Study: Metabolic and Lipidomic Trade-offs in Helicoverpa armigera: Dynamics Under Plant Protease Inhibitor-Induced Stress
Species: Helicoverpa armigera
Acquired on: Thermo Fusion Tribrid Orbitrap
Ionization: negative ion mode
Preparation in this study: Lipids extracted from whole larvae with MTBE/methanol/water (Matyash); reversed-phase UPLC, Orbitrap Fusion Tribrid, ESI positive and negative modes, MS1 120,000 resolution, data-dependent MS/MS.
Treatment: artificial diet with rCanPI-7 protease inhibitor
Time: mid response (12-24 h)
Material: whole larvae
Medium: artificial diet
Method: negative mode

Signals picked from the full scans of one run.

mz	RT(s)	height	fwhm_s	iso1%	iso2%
775.548	571	1.4e4	34	-	-
1057.457	571	1.2e4	13	-	-
888.424	571	1.0e4	9	-	-
638.464	571	1.0e4	25	-	-
255.160	571	9.8e3	62	-	-
659.501	573	6.5e4	14	48	-
712.502	573	3.0e4	23	40	-
806.499	573	2.5e4	16	-	-
649.517	573	2.2e4	22	-	-
837.391	573	9.9e3	16	-	-
811.475	575	6.2e4	14	45	-
879.463	575	3.1e4	11	59	-
973.466	575	2.7e4	11	47	-
947.450	575	2.6e4	9	-	-
552.463	575	2.0e4	13	-	-
756.483	575	2.0e4	18	52	-
789.462	575	1.7e4	16	-	-
655.422	575	1.2e4	7	-	-
803.198	575	1.1e4	9	-	-
803.518	575	1.0e4	9	-	-
557.458	576	7.5e4	36	46	-
837.491	576	4.8e4	14	47	-
905.478	576	3.5e4	14	46	-
423.310	576	2.9e4	16	-	-
1135.709	576	2.8e4	9	69	-
1133.695	576	2.6e4	9	75	-
665.456	576	2.5e4	16	40	-
762.566	576	2.4e4	13	-	-
850.486	576	1.8e4	20	59	-
692.475	576	1.5e4	13	-	-
908.489	576	1.4e4	16	-	-
581.385	576	1.3e4	25	-	-
1041.453	576	1.3e4	9	-	-
642.532	576	9.9e3	7	-	-
976.476	576	9.8e3	13	-	-
766.504	578	4.6e4	13	53	-
537.453	578	3.9e4	24	42	-
617.441	578	2.2e4	25	-	-
840.502	578	2.0e4	14	41	-
299.099	578	2.0e4	81	-	-
740.488	578	1.8e4	15	-	-
787.464	578	1.7e4	9	-	-
827.565	578	1.6e4	68	-	-
685.429	578	9.3e3	18	-	-
797.492	580	7.4e4	13	42	-
521.422	580	6.2e4	25	36	-
381.338	580	4.9e4	18	24	-
865.479	580	4.8e4	15	47	-
933.467	580	3.4e4	9	44	-
747.530	580	2.6e4	16	44	-
813.480	580	2.3e4	13	72	-
697.495	580	1.8e4	11	-	-
1001.454	580	1.6e4	9	-	-
405.338	580	1.0e4	9	-	-
609.384	580	1.0e4	11	-	-
731.471	580	9.9e3	11	-	-
891.495	582	8.4e4	11	59	17
551.375	582	6.8e4	11	43	-
780.519	582	6.5e4	15	50	-
959.482	582	5.3e4	11	51	-
547.438	582	5.1e4	24	44	-
778.465	582	4.1e4	13	57	-
1027.470	582	3.9e4	9	55	-
828.482	582	2.9e4	9	66	-
723.510	582	2.8e4	13	45	34
1095.457	582	2.6e4	11	52	-
519.406	582	2.6e4	27	38	-
663.483	582	2.4e4	61	-	-
846.452	582	2.3e4	15	39	-
868.537	582	2.3e4	18	56	-
881.468	582	1.9e4	9	-	-
807.504	582	1.8e4	24	-	-
1163.445	582	1.7e4	7	-	-
949.455	582	1.7e4	11	-	-
896.469	582	1.6e4	9	-	-
744.526	582	1.5e4	7	-	-
1017.442	582	1.3e4	7	-	-
866.517	584	8.1e4	11	47	-
625.425	584	5.1e4	9	42	36
446.377	584	5.1e4	6	-	-
635.454	584	4.7e4	11	44	-
934.505	584	3.7e4	11	58	-
587.433	584	3.1e4	9	34	-
743.534	584	2.6e4	13	-	-
651.356	584	2.4e4	7	-	-
731.488	584	2.1e4	13	-	-
1002.493	584	2.1e4	9	-	-
669.486	584	1.9e4	7	-	-
621.511	584	1.6e4	52	47	-
914.440	584	1.6e4	7	-	-
643.532	584	1.0e4	37	-	-
845.520	585	5.0e4	9	43	-
563.469	585	3.6e4	23	33	-
916.533	585	3.2e4	11	50	40
709.429	585	2.4e4	28	-	-
984.521	585	2.0e4	11	-	-
760.514	585	1.9e4	20	37	-
673.528	585	1.6e4	9	-	-
1070.480	585	1.4e4	9	-	-
1052.508	585	1.1e4	7	-	-
699.470	587	7.0e4	9	43	-
862.439	587	5.9e4	9	41	33
1076.430	587	5.1e4	9	62	-
930.427	587	4.2e4	9	44	-
1144.419	587	2.7e4	7	-	-
767.458	587	2.5e4	13	-	-
998.414	587	2.1e4	7	-	-
866.452	587	1.6e4	11	-	-
614.501	587	1.6e4	9	-	-
341.146	587	9.6e3	48	-	-
794.452	589	9.4e4	9	46	28
641.441	589	6.2e4	27	-	-
699.543	589	6.1e4	14	51	14
526.448	589	3.8e4	13	-	-
609.430	589	3.0e4	16	50	28
821.473	589	2.1e4	7	-	-
820.455	589	1.9e4	11	-	-
888.443	589	1.5e4	11	-	-
934.438	589	1.2e4	11	-	-
901.507	595	7.9e4	26	-	-
824.593	595	4.8e4	16	-	-
816.515	595	3.8e4	16	-	-
895.542	595	3.6e4	17	-	-
884.503	595	2.3e4	17	-	-
206.136	595	1.9e4	17	-	-
764.522	595	1.9e4	19	-	-
908.508	595	1.8e4	14	-	-
1019.483	595	1.3e4	21	-	-
206.139	595	1.1e4	14	-	-
637.517	596	9.5e4	17	41	-
620.462	596	7.8e4	36	-	-
789.529	596	2.6e4	19	-	-
568.459	596	2.6e4	12	-	-
725.558	596	2.1e4	19	46	-
944.552	596	1.8e4	25	-	-
952.490	596	1.4e4	17	-	-
1098.502	596	1.3e4	21	-	-
954.504	596	1.2e4	17	-	-
1022.491	596	9.9e3	14	71	-
642.444	598	1.9e4	32	-	-
777.495	598	1.3e4	16	-	-
709.507	600	2.3e4	17	-	-
885.505	600	1.3e4	12	-	-
722.499	600	9.5e3	14	-	-
855.510	601	7.6e4	17	49	-
815.521	601	7.1e4	17	-	-
882.505	601	6.4e4	21	56	-
828.556	601	3.4e4	16	-	-
722.545	601	3.1e4	17	-	-
643.483	601	3.1e4	19	42	-
653.501	601	2.5e4	19	-	-
841.535	601	2.0e4	14	-	-
817.518	601	2.0e4	19	-	-
797.535	601	1.5e4	23	-	-
1086.468	601	1.3e4	23	81	-
757.504	601	9.9e3	16	-	-
1096.496	603	8.6e4	21	47	-
1164.484	603	4.5e4	21	43	-
950.492	603	3.9e4	21	54	-
820.573	603	3.8e4	14	50	-
1018.481	603	3.1e4	16	-	-
660.462	603	2.6e4	14	-	-
969.495	603	2.4e4	26	64	-
741.481	603	2.2e4	10	36	-
991.485	603	1.5e4	17	46	-
705.505	603	1.0e4	14	-	-
661.494	603	9.8e3	10	-	-
834.452	603	9.7e3	9	-	-
724.494	605	8.1e4	17	45	11
695.467	605	7.3e4	21	53	10
902.511	605	3.6e4	25	-	-
749.546	605	3.5e4	17	35	-
1189.757	605	2.0e4	12	96	-
669.452	605	2.0e4	21	-	-
766.466	605	1.6e4	19	-	-
755.432	605	1.2e4	19	-	-
730.507	605	9.5e3	17	-	-
679.517	607	5.6e4	16	44	-
846.588	607	3.5e4	25	53	-
587.446	607	2.5e4	23	38	-
951.523	607	2.2e4	18	-	-
535.438	607	1.9e4	28	39	-
669.487	607	1.4e4	11	-	-
670.492	607	9.7e3	11	-	-
881.479	608	7.4e4	16	40	12
754.465	608	5.2e4	16	50	-
949.466	608	3.9e4	16	48	-
1191.772	608	3.3e4	13	64	-
687.445	608	3.2e4	18	42	-
675.533	608	2.6e4	14	46	-
731.520	608	2.3e4	14	61	-
822.454	608	2.2e4	14	-	-
1017.454	608	1.7e4	14	-	-
900.562	608	1.4e4	18	80	-
652.457	608	1.1e4	12	-	-
890.440	608	1.1e4	11	-	-
577.520	608	1.0e4	16	-	-
1037.483	608	9.6e3	23	-	-
826.488	608	9.5e3	13	-	-
758.499	610	9.4e4	21	45	-
